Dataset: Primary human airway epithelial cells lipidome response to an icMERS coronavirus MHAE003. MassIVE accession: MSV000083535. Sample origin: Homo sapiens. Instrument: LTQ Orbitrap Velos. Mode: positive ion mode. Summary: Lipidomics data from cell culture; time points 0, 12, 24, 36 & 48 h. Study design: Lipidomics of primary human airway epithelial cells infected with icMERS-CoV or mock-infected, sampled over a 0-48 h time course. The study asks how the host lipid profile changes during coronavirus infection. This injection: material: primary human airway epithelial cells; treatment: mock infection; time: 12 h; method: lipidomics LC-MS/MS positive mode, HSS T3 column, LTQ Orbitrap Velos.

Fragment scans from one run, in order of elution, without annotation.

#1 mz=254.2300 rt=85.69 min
125.1619 = 3;
138.1811 = 100;
140.1247 = 18;
141.1593 = 18;
142.9289 = 3;
151.1032 = 3;
152.1935 = 42;
181.1360 = 90;
184.1956 = 2;
198.1189 = 13;
212.2340 = 35;
213.1306 = 5;
222.1302 = 3;
235.2818 = 96

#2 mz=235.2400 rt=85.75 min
119.0798 = 6;
136.9846 = 4;
152.1563 = 6;
153.1649 = 28;
174.2240 = 8;
175.1792 = 43;
176.1965 = 4;
178.2260 = 100;
193.0919 = 91;
194.1171 = 4;
195.0312 = 3;
217.2239 = 75;
218.2589 = 25;
220.2506 = 4

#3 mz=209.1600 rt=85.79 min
109.1483 = 2;
149.0778 = 57;
152.1445 = 25;
163.1665 = 5;
167.0605 = 34;
191.0764 = 100;
192.2083 = 7

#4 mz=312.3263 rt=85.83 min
192.1288 = 12;
200.0475 = 6;
208.9994 = 5;
211.1696 = 6;
227.0838 = 44;
239.2935 = 5;
252.3196 = 62;
254.2720 = 19;
275.7963 = 5;
282.2256 = 8;
284.2593 = 23;
294.3551 = 100;
295.3132 = 26;
303.7329 = 8

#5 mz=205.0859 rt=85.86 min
55.9539 = 7;
90.0226 = 9;
117.0218 = 6;
126.8876 = 4;
135.1330 = 10;
144.1061 = 4;
148.1475 = 4;
149.1236 = 64;
152.1344 = 5;
163.1697 = 100;
164.0368 = 16;
179.8137 = 3;
187.2397 = 29;
188.0703 = 47

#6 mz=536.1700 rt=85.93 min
149.0448 = 38;
167.0555 = 13;
221.0841 = 10;
223.0635 = 9;
281.0511 = 51;
299.0616 = 100;
320.9189 = 9;
344.9764 = 11;
359.0284 = 17;
415.0362 = 55;
417.8569 = 24;
451.8623 = 8;
476.8698 = 59;
503.1068 = 11

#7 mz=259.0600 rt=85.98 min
127.8274 = 4;
141.0950 = 5;
157.1562 = 4;
159.1728 = 4;
174.1053 = 5;
185.1232 = 100;
185.8217 = 19;
189.0863 = 3;
200.2291 = 21;
201.1270 = 16;
202.1991 = 10;
229.1508 = 58;
230.1909 = 3;
231.2462 = 11

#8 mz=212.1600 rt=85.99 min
108.1230 = 5;
110.0716 = 6;
112.1442 = 4;
117.0398 = 3;
126.1695 = 33;
130.0194 = 4;
139.1523 = 31;
140.1865 = 63;
141.1594 = 8;
154.1549 = 100;
156.1059 = 4;
167.2019 = 8;
170.1874 = 32;
180.1551 = 26

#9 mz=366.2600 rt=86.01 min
154.1874 = 21;
227.2213 = 4;
250.2330 = 6;
261.0909 = 6;
264.2779 = 7;
277.2221 = 8;
281.2503 = 8;
282.2903 = 5;
290.1699 = 4;
294.2071 = 10;
307.3199 = 11;
308.3437 = 20;
324.3562 = 12;
348.4095 = 100

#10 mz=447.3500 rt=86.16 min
99.1345 = 15;
141.0971 = 52;
149.0086 = 5;
235.2619 = 5;
289.1954 = 100;
307.2324 = 31;
362.0218 = 4;
363.1997 = 3;
387.3438 = 6;
388.1594 = 3;
389.3698 = 8;
429.4057 = 25;
430.3736 = 7;
431.2475 = 38

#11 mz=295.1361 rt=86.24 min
100.0788 = 3;
112.9855 = 6;
122.8679 = 2;
137.0746 = 3;
140.1086 = 29;
163.1861 = 3;
207.1855 = 8;
210.9789 = 3;
235.0244 = 17;
239.1841 = 5;
252.2498 = 7;
253.2310 = 7;
276.2876 = 4;
277.3481 = 100

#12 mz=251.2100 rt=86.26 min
138.1316 = 6;
139.1591 = 15;
153.1464 = 16;
154.1921 = 100;
178.2256 = 4;
180.2202 = 9;
181.2084 = 4;
191.1487 = 15;
193.2165 = 9;
194.2036 = 33;
205.2582 = 7;
209.1927 = 5;
215.2672 = 6;
233.2588 = 48

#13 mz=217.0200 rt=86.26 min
98.9752 = 1;
111.0440 = 1;
143.0702 = 1;
155.0704 = 6;
157.0969 = 1;
157.9346 = 2;
158.0127 = 3;
158.9476 = 6;
161.0604 = 1;
173.0804 = 3;
175.9843 = 1;
189.0906 = 2;
199.0985 = 1;
217.0179 = 100

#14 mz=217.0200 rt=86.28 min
129.1566 = 13;
140.1777 = 2;
150.9817 = 5;
158.1334 = 58;
159.2088 = 26;
161.1997 = 10;
161.8837 = 6;
170.2032 = 9;
180.2346 = 12;
181.1979 = 5;
189.1248 = 12;
189.9411 = 7;
199.1819 = 100;
200.1749 = 20

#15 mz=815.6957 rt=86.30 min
184.1174 = 100;
210.2326 = 7;
499.4854 = 6;
559.7634 = 7;
630.8536 = 22;
730.9032 = 11;
755.7839 = 23;
756.5571 = 7;
757.8802 = 18;
780.8591 = 7;
786.4625 = 7;
797.9686 = 62;
799.0052 = 13;
806.7400 = 4

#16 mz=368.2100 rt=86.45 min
132.1601 = 100;
133.1657 = 2;
308.3106 = 5

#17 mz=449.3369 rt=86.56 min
95.0854 = 92;
106.9230 = 78;
109.1012 = 96;
123.1166 = 100;
154.8086 = 56;
228.8872 = 80;
235.8409 = 51;
240.1874 = 49;
244.8195 = 62

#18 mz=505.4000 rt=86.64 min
283.2750 = 12;
416.1245 = 9;
417.4949 = 11;
419.4371 = 12;
420.4016 = 15;
421.2918 = 11;
429.4327 = 7;
445.3040 = 30;
447.4183 = 39;
448.5362 = 11;
459.4945 = 10;
487.5665 = 100;
488.4573 = 34;
496.9955 = 18

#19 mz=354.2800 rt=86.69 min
103.1146 = 100;
175.1248 = 60;
175.9982 = 3;
294.3297 = 2;
335.7395 = 3;
337.3952 = 38

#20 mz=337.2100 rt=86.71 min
125.0899 = 7;
183.1758 = 7;
223.2764 = 9;
253.1667 = 7;
277.2535 = 24;
279.3029 = 24;
280.3225 = 11;
281.3439 = 9;
291.3130 = 7;
293.1954 = 8;
295.1673 = 13;
301.3514 = 11;
319.3482 = 100;
320.3754 = 14

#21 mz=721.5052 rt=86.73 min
184.1188 = 43;
578.0448 = 24;
579.5928 = 18;
580.9141 = 23;
595.5888 = 58;
597.6101 = 42;
636.6770 = 53;
637.4833 = 20;
661.8368 = 48;
663.6732 = 19;
685.8666 = 21;
702.9478 = 63;
703.8025 = 100;
704.7916 = 36

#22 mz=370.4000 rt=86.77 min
195.2392 = 16;
215.9587 = 8;
227.2769 = 10;
253.7491 = 10;
286.2549 = 20;
295.2129 = 7;
311.2998 = 15;
312.2978 = 37;
313.1940 = 15;
329.1603 = 32;
334.6944 = 22;
336.4030 = 12;
342.8170 = 9;
353.4200 = 100

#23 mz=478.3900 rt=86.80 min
102.1281 = 5;
107.9665 = 3;
123.1172 = 3;
167.9935 = 4;
179.0362 = 2;
263.9008 = 2;
304.9041 = 16;
322.9146 = 33;
359.8455 = 3;
360.8394 = 29;
418.8547 = 17;
419.8527 = 100;
436.8545 = 3;
437.8603 = 5

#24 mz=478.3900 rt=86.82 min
357.2196 = 12;
393.2362 = 45;
394.1613 = 19;
418.1764 = 42;
419.1163 = 28;
420.3410 = 34;
421.3523 = 22;
433.5061 = 16;
435.4127 = 12;
436.3932 = 20;
442.4995 = 13;
459.8094 = 28;
460.4984 = 100;
461.4338 = 70

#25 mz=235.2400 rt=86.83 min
108.1408 = 4;
122.0304 = 3;
133.1548 = 5;
137.0551 = 6;
139.1018 = 5;
154.1201 = 6;
173.1740 = 3;
175.1735 = 47;
176.1497 = 19;
191.1741 = 13;
193.1641 = 100;
194.2486 = 3;
208.1778 = 6;
218.2483 = 33

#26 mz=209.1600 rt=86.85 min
110.8728 = 3;
123.9339 = 5;
126.1477 = 3;
149.0956 = 69;
150.1049 = 3;
152.1370 = 23;
163.1559 = 4;
167.0542 = 42;
168.0440 = 2;
191.1585 = 100;
209.1621 = 3

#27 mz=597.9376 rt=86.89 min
436.4382 = 11;
512.8593 = 28;
513.5844 = 31;
515.6135 = 10;
524.5869 = 11;
537.4809 = 14;
538.6658 = 31;
539.5811 = 35;
540.4562 = 13;
553.8088 = 13;
561.9161 = 10;
579.6686 = 35;
580.6382 = 100;
581.6435 = 67

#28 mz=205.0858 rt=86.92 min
50.9902 = 4;
59.0184 = 13;
99.1265 = 7;
103.0857 = 9;
147.0081 = 11;
147.9418 = 29;
149.1637 = 100;
152.8275 = 4;
163.1312 = 81;
187.2042 = 73

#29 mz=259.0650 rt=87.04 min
140.1858 = 6;
152.1504 = 4;
162.1447 = 68;
162.8810 = 8;
185.1365 = 100;
199.2160 = 36;
200.1996 = 29;
203.2542 = 13;
215.2338 = 11;
217.1854 = 23;
223.1195 = 10;
227.2694 = 7;
229.2352 = 41;
250.1928 = 4

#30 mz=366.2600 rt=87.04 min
106.9266 = 28;
123.1170 = 20;
154.1206 = 100;
157.0978 = 15;
173.9467 = 17;
184.9087 = 17;
187.7997 = 18;
189.1911 = 18;
190.1668 = 16;
243.7920 = 14;
251.0269 = 17;
254.8985 = 16;
266.9900 = 22;
331.9129 = 18

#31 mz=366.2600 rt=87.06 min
164.1241 = 7;
269.3279 = 7;
281.3095 = 11;
293.2936 = 6;
303.3088 = 11;
306.3051 = 27;
307.2337 = 8;
308.3068 = 24;
309.3437 = 10;
323.3913 = 5;
325.2997 = 7;
330.3939 = 10;
348.3622 = 100;
349.3572 = 35

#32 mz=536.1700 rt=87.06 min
149.0448 = 40;
167.0553 = 17;
221.0839 = 8;
223.0633 = 10;
281.0511 = 53;
299.0616 = 100;
320.9195 = 11;
344.9762 = 11;
359.0284 = 15;
415.0363 = 52;
417.8569 = 28;
451.8630 = 8;
476.8698 = 61;
503.1062 = 9

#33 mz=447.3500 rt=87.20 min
141.0751 = 51;
289.2222 = 100;
290.0226 = 4;
307.3170 = 32;
330.3000 = 2;
363.1671 = 4;
365.4267 = 2;
387.4333 = 5;
389.3052 = 4;
413.6721 = 2;
430.3895 = 9;
431.3048 = 36

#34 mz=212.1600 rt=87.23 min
89.0936 = 2;
126.1294 = 50;
127.0455 = 13;
128.1167 = 4;
136.0343 = 8;
138.1563 = 14;
141.1358 = 4;
142.1505 = 6;
168.0510 = 6;
177.1851 = 3;
194.2056 = 100

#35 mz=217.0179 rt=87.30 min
109.1111 = 5;
142.0385 = 3;
143.1866 = 7;
147.1449 = 7;
155.1663 = 11;
155.9578 = 13;
157.1621 = 100;
158.1076 = 37;
172.2053 = 11;
173.2133 = 33;
175.1722 = 33;
176.0880 = 25;
185.1784 = 7;
189.2345 = 7

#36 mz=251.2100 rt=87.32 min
108.1481 = 3;
126.0362 = 3;
154.0606 = 100;
154.8218 = 13;
175.1794 = 6;
195.1282 = 7;
215.2291 = 3;
233.2380 = 45;
234.2483 = 29

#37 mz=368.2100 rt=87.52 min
132.1054 = 100;
308.3128 = 4;
324.1736 = 2;
332.2448 = 2;
333.4045 = 2;
349.3260 = 4;
350.3372 = 20;
351.3331 = 8

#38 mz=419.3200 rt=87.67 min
149.0232 = 34;
318.9673 = 2;
335.8302 = 3;
359.8460 = 4;
360.8386 = 100;
378.8494 = 3

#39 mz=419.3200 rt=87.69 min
127.1577 = 41;
148.9964 = 14;
275.1274 = 100;
293.2393 = 30;
334.0736 = 6;
335.0827 = 2;
359.3792 = 9;
361.0060 = 7;
363.3438 = 3;
375.4315 = 2;
391.4165 = 3;
401.3875 = 40;
402.3693 = 10

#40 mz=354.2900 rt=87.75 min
103.0936 = 100;
118.1262 = 44;
175.1152 = 76;
175.8109 = 2;
294.3571 = 3;
336.2658 = 16;
337.3572 = 50

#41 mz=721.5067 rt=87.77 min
184.1004 = 50;
580.7948 = 38;
595.5892 = 86;
597.6961 = 60;
636.1378 = 41;
639.2239 = 21;
661.5413 = 96;
662.5890 = 29;
663.7388 = 45;
676.9764 = 25;
685.6868 = 24;
703.0308 = 87;
703.9436 = 100;
704.8130 = 56

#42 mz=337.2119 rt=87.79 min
95.1282 = 3;
165.1324 = 5;
179.1872 = 4;
239.2960 = 3;
249.3096 = 5;
254.2831 = 4;
277.2538 = 32;
278.1108 = 5;
279.1294 = 7;
293.2656 = 6;
295.2479 = 9;
295.9242 = 3;
309.2788 = 6;
319.3182 = 100

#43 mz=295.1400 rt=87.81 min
97.0685 = 20;
113.1023 = 16;
141.1483 = 92;
149.1149 = 26;
175.0645 = 18;
193.1915 = 19;
205.2154 = 20;
216.1576 = 16;
225.2039 = 33;
235.2188 = 100;
263.7541 = 73

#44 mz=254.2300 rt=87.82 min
109.0719 = 4;
152.1453 = 82;
153.1930 = 32;
155.1594 = 51;
156.1834 = 29;
194.2242 = 100;
198.2285 = 10;
207.2271 = 4;
210.1176 = 30;
211.1642 = 21;
212.1565 = 74;
216.1400 = 4

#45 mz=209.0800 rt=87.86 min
138.0889 = 3;
149.1096 = 65;
150.0208 = 3;
151.1922 = 9;
166.2130 = 4;
167.2184 = 25;
191.1050 = 100;
192.2077 = 10

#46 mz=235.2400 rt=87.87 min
103.9941 = 3;
111.1127 = 4;
125.1675 = 3;
132.9659 = 3;
151.1963 = 4;
163.1931 = 6;
175.2119 = 42;
176.0698 = 6;
177.2029 = 12;
179.1710 = 18;
189.9757 = 4;
193.2206 = 100

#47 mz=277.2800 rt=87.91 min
132.1636 = 100;
161.0441 = 4;
167.0918 = 3;
186.0964 = 4;
190.0286 = 3;
195.2369 = 3;
203.2123 = 26;
217.2598 = 25;
218.2488 = 4;
219.2310 = 17;
220.2726 = 37;
234.2865 = 11;
249.2397 = 9;
260.1849 = 15

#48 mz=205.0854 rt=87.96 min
72.0263 = 2;
83.0727 = 4;
95.1076 = 15;
112.9620 = 5;
135.1513 = 27;
135.9668 = 4;
147.0273 = 11;
149.1284 = 79;
163.2010 = 100;
164.0235 = 8;
176.1983 = 5;
178.9221 = 7;
188.1315 = 54

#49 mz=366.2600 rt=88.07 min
100.0669 = 18;
101.0598 = 23;
107.9669 = 15;
109.1004 = 24;
119.9687 = 19;
123.1162 = 21;
154.1203 = 100;
156.8645 = 19;
178.0087 = 22;
258.0013 = 21;
284.2944 = 26;
303.0851 = 17;
354.0966 = 17

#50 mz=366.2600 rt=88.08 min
195.2274 = 6;
239.2841 = 5;
268.3195 = 18;
280.2276 = 6;
281.1303 = 11;
282.1545 = 6;
306.3017 = 25;
307.2069 = 14;
308.3628 = 27;
309.2143 = 7;
310.2875 = 7;
320.3976 = 13;
322.3365 = 13;
348.3843 = 100

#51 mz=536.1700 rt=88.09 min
149.0449 = 37;
167.0554 = 15;
221.0842 = 10;
223.0636 = 9;
281.0511 = 52;
299.0618 = 100;
320.9195 = 9;
344.9763 = 13;
359.0285 = 15;
415.0365 = 52;
417.8571 = 27;
451.8622 = 8;
476.8702 = 56;
503.1072 = 8

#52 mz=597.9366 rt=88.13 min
371.3931 = 16;
413.4691 = 21;
457.5136 = 17;
513.2646 = 84;
524.7267 = 16;
537.8499 = 80;
538.6147 = 30;
539.6555 = 25;
540.4735 = 39;
561.6505 = 17;
579.5764 = 96;
580.6379 = 100;
581.6281 = 73;
589.7130 = 24

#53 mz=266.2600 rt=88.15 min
108.0919 = 13;
123.0865 = 8;
127.1563 = 38;
132.1587 = 8;
132.9968 = 11;
139.1793 = 15;
141.1820 = 38;
167.9579 = 78;
184.2130 = 15;
196.2124 = 19;
206.0798 = 100;
207.1479 = 29;
210.1510 = 52;
238.2369 = 9

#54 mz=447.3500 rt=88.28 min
141.0744 = 62;
149.1385 = 4;
235.1756 = 6;
289.1978 = 100;
290.1573 = 3;
307.2519 = 31;
363.1471 = 5;
387.2742 = 13;
388.3329 = 4;
389.3686 = 10;
405.4266 = 5;
429.4504 = 23;
430.3199 = 12;
431.2040 = 47

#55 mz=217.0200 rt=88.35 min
111.0344 = 34;
129.0938 = 32;
143.1024 = 79;
155.1960 = 42;
156.2006 = 39;
158.1887 = 88;
169.1998 = 19;
173.1619 = 100;
174.1580 = 25;
176.1116 = 74;
189.2231 = 61;
190.2435 = 21;
200.1676 = 50;
214.0663 = 31

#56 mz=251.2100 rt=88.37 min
135.1097 = 3;
138.1842 = 7;
139.1593 = 14;
152.1139 = 5;
154.1680 = 100;
166.0039 = 3;
175.2237 = 5;
177.1353 = 4;
180.2328 = 9;
180.9221 = 2;
191.0819 = 16;
195.2043 = 5;
233.2883 = 54;
234.2919 = 21

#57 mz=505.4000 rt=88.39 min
391.0366 = 6;
420.3309 = 19;
421.1253 = 13;
423.3221 = 9;
445.4126 = 23;
446.4065 = 17;
447.4503 = 23;
462.5178 = 6;
463.5055 = 10;
469.5006 = 13;
487.5830 = 100;
488.5100 = 19;
489.4112 = 6;
497.2150 = 23

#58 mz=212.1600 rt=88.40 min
98.1201 = 4;
108.1405 = 8;
137.1824 = 4;
138.1222 = 16;
141.1824 = 14;
152.1612 = 35;
153.1439 = 83;
155.1819 = 100;
167.2109 = 4;
170.1678 = 29;
181.0862 = 4

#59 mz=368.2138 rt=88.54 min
132.1565 = 100;
283.3022 = 2;
308.3169 = 5;
310.3459 = 3;
324.1116 = 3;
326.3725 = 2;
349.7254 = 5;
351.3669 = 5

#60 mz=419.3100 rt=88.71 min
127.1471 = 71;
149.1570 = 23;
275.3115 = 100;
276.2104 = 5;
293.2899 = 37;
334.2451 = 5;
359.2928 = 15;
360.3295 = 7;
361.2975 = 9;
362.4458 = 6;
377.3976 = 4;
401.4425 = 47;
402.4256 = 13;
410.9431 = 6

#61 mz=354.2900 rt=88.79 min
103.1215 = 100;
118.1457 = 45;
175.1308 = 75;
294.3607 = 4;
335.6628 = 2;
337.3659 = 42

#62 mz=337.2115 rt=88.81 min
135.8599 = 16;
165.1332 = 43;
172.0100 = 23;
179.1660 = 40;
181.1105 = 20;
183.2289 = 27;
195.2032 = 14;
223.1303 = 31;
255.0415 = 33;
269.3041 = 19;
273.2440 = 20;
274.2191 = 22;
279.2731 = 100;
281.3367 = 29

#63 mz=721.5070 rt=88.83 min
184.1055 = 52;
580.8406 = 23;
595.6566 = 37;
597.7301 = 26;
636.1191 = 49;
637.3411 = 27;
661.1290 = 33;
661.8009 = 25;
663.7462 = 28;
685.3162 = 28;
702.8430 = 42;
703.8994 = 100;
704.9651 = 35;
705.7244 = 24

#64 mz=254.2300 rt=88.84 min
138.1608 = 100;
140.1565 = 25;
142.1356 = 9;
152.1714 = 33;
155.0890 = 18;
156.0688 = 24;
169.1562 = 7;
178.1964 = 54;
183.2290 = 4;
184.2072 = 8;
193.2230 = 11;
212.2664 = 29;
213.0420 = 8;
226.2399 = 7

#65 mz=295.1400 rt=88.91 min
123.1673 = 3;
167.1702 = 3;
179.1588 = 2;
183.2343 = 14;
197.2300 = 6;
221.2734 = 4;
223.1993 = 9;
236.2554 = 7;
239.1682 = 9;
253.3056 = 8;
277.2985 = 100;
279.1742 = 5;
283.2151 = 2

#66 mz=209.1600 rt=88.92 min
121.1413 = 3;
137.1565 = 3;
149.1276 = 69;
153.1230 = 7;
168.0917 = 6;
191.1756 = 100

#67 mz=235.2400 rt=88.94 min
118.1566 = 100;
118.8437 = 8;
193.2166 = 16;
217.2773 = 16;
218.1370 = 8

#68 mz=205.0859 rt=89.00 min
102.0571 = 9;
125.9131 = 15;
134.9778 = 18;
148.1413 = 26;
162.1297 = 41;
164.1374 = 75;
167.8653 = 14;
187.2408 = 100

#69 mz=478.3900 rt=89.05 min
102.1278 = 5;
167.9932 = 3;
263.9023 = 3;
281.9102 = 3;
304.9048 = 13;
322.9144 = 32;
359.8423 = 5;
360.8384 = 32;
418.8557 = 25;
419.8524 = 100;
437.8668 = 3;
478.3831 = 4

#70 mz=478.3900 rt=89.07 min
357.3292 = 6;
360.3237 = 9;
393.3628 = 25;
394.0750 = 19;
418.3212 = 30;
419.1812 = 21;
420.2517 = 30;
421.3910 = 20;
432.7308 = 7;
434.4926 = 8;
435.2574 = 11;
460.3446 = 100;
461.4929 = 67;
469.8895 = 8

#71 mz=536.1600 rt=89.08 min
149.0450 = 38;
167.0555 = 15;
221.0844 = 8;
223.0636 = 8;
281.0513 = 53;
299.0620 = 100;
320.9196 = 8;
344.9765 = 11;
359.0287 = 18;
415.0367 = 53;
417.8573 = 26;
451.8630 = 9;
476.8703 = 65;
503.1075 = 12

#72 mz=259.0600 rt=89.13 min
129.1154 = 14;
138.0911 = 14;
142.1709 = 10;
155.1884 = 10;
185.1971 = 97;
187.1972 = 9;
202.2438 = 29;
203.2457 = 17;
213.1612 = 11;
217.2193 = 21;
229.2070 = 38;
240.2441 = 32;
241.2707 = 100;
242.2322 = 16

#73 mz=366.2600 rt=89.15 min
154.1869 = 63;
179.1736 = 13;
181.2320 = 12;
207.1091 = 14;
251.2536 = 39;
265.2243 = 22;
281.3145 = 17;
303.3027 = 22;
306.3729 = 100;
307.2742 = 15;
308.2974 = 49;
322.2896 = 15;
330.2852 = 25;
349.4243 = 77

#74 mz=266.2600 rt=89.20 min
140.1693 = 17;
141.0205 = 4;
149.9453 = 3;
155.1891 = 4;
168.1375 = 5;
169.2008 = 13;
180.2180 = 100;
181.1672 = 21;
195.2398 = 10;
222.1900 = 3

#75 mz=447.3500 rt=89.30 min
141.1345 = 62;
149.0386 = 7;
235.2710 = 7;
289.1624 = 100;
307.2740 = 27;
329.2918 = 5;
362.2062 = 6;
363.2426 = 9;
387.3229 = 8;
388.3080 = 4;
389.3834 = 10;
429.4377 = 39;
430.3933 = 15;
431.3339 = 43

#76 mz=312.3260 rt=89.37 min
113.0760 = 11;
160.9218 = 8;
167.2053 = 10;
169.1482 = 15;
207.1550 = 8;
211.0221 = 9;
212.8078 = 15;
215.2508 = 10;
227.2097 = 100;
252.3087 = 96;
270.3151 = 56;
272.2821 = 10;
295.2145 = 82;
296.7493 = 8

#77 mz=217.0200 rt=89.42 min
101.1116 = 3;
137.1625 = 4;
143.1872 = 13;
157.0769 = 100;
170.0754 = 4;
176.1639 = 25;
184.2266 = 5;
192.1340 = 3;
199.2207 = 63;
200.1765 = 12;
217.0217 = 5

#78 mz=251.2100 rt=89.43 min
134.1516 = 3;
134.9962 = 3;
151.0510 = 4;
152.1446 = 3;
154.1605 = 100;
175.1116 = 3;
179.2116 = 24;
181.1628 = 3;
191.1646 = 16;
193.2479 = 10;
194.1990 = 34;
209.2624 = 10;
223.2242 = 3;
233.2554 = 42

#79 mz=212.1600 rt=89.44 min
108.0552 = 5;
109.9912 = 6;
116.1401 = 3;
123.9259 = 5;
126.1566 = 51;
128.1680 = 4;
135.9968 = 4;
152.1926 = 45;
155.1796 = 100;
156.1785 = 11;
164.0099 = 4;
179.1918 = 15;
194.1841 = 61;
195.1946 = 22

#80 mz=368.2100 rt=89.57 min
173.9674 = 10;
249.3071 = 11;
270.2173 = 10;
283.1795 = 17;
287.0684 = 7;
308.2088 = 51;
322.3798 = 11;
325.6941 = 17;
332.6826 = 8;
338.6878 = 7;
349.8010 = 44;
350.4123 = 100;
351.3658 = 50;
360.0099 = 8

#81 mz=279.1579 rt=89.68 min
149.1523 = 17;
205.1243 = 100;
205.7823 = 11;
261.3173 = 2

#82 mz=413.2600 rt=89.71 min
171.1846 = 5;
189.1773 = 5;
255.3182 = 8;
299.3639 = 4;
301.2521 = 93;
302.1951 = 6;
337.4101 = 6;
339.4014 = 3;
352.3953 = 11;
353.3661 = 19;
355.4114 = 20;
369.3433 = 5;
377.6721 = 15;
395.4716 = 100

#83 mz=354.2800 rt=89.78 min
103.0754 = 100;
118.1227 = 25;
119.0702 = 5;
163.1327 = 5;
175.1329 = 2

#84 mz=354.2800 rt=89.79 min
103.1162 = 100;
175.1202 = 67;
267.1695 = 2;
335.2783 = 3;
337.3536 = 48

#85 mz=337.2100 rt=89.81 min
182.2086 = 26;
191.1083 = 34;
193.2387 = 41;
196.1674 = 34;
203.7927 = 38;
209.2586 = 25;
253.2004 = 100;
268.3075 = 48;
275.3025 = 36;
280.3296 = 91;
281.3275 = 39;
293.3351 = 50;
294.1839 = 37;
302.2971 = 29

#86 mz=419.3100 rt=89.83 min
127.0647 = 42;
149.1533 = 13;
275.1449 = 100;
293.2181 = 26;
303.2684 = 3;
334.1403 = 7;
359.2278 = 12;
360.2963 = 6;
361.3127 = 7;
362.2104 = 4;
363.3113 = 4;
401.3880 = 20;
402.4589 = 14;
411.0724 = 5

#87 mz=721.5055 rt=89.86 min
184.1489 = 54;
533.5995 = 20;
578.6170 = 24;
595.5325 = 42;
597.8098 = 48;
636.2831 = 34;
637.2144 = 17;
661.6793 = 59;
663.7130 = 16;
679.0061 = 20;
685.8256 = 16;
702.8698 = 59;
703.7596 = 100;
704.9475 = 54

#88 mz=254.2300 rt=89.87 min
139.1665 = 41;
140.1848 = 11;
152.1310 = 32;
153.1847 = 13;
155.1619 = 15;
156.2030 = 13;
178.1969 = 51;
179.2116 = 33;
194.2285 = 30;
197.2241 = 99;
211.2325 = 15;
212.1718 = 23;
235.2874 = 80;
237.2970 = 100

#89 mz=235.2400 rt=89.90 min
108.1185 = 11;
119.1410 = 10;
135.1490 = 6;
140.0352 = 2;
150.1516 = 6;
161.1524 = 12;
176.0064 = 7;
179.0117 = 6;
180.0189 = 9;
189.1537 = 12;
193.1327 = 100;
194.0436 = 31;
217.2381 = 89

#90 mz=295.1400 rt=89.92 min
99.9151 = 16;
123.1299 = 7;
138.1548 = 14;
141.1752 = 12;
156.2063 = 8;
171.0756 = 5;
178.2175 = 20;
193.2385 = 6;
196.2368 = 100;
197.2456 = 25;
239.2829 = 11;
253.2961 = 17;
259.3023 = 24;
267.3067 = 11

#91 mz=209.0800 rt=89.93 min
99.0892 = 5;
121.1166 = 2;
123.1584 = 3;
126.0992 = 2;
149.0367 = 59;
152.1954 = 35;
153.1331 = 6;
163.2038 = 5;
167.1017 = 33;
191.1497 = 100;
192.2017 = 12
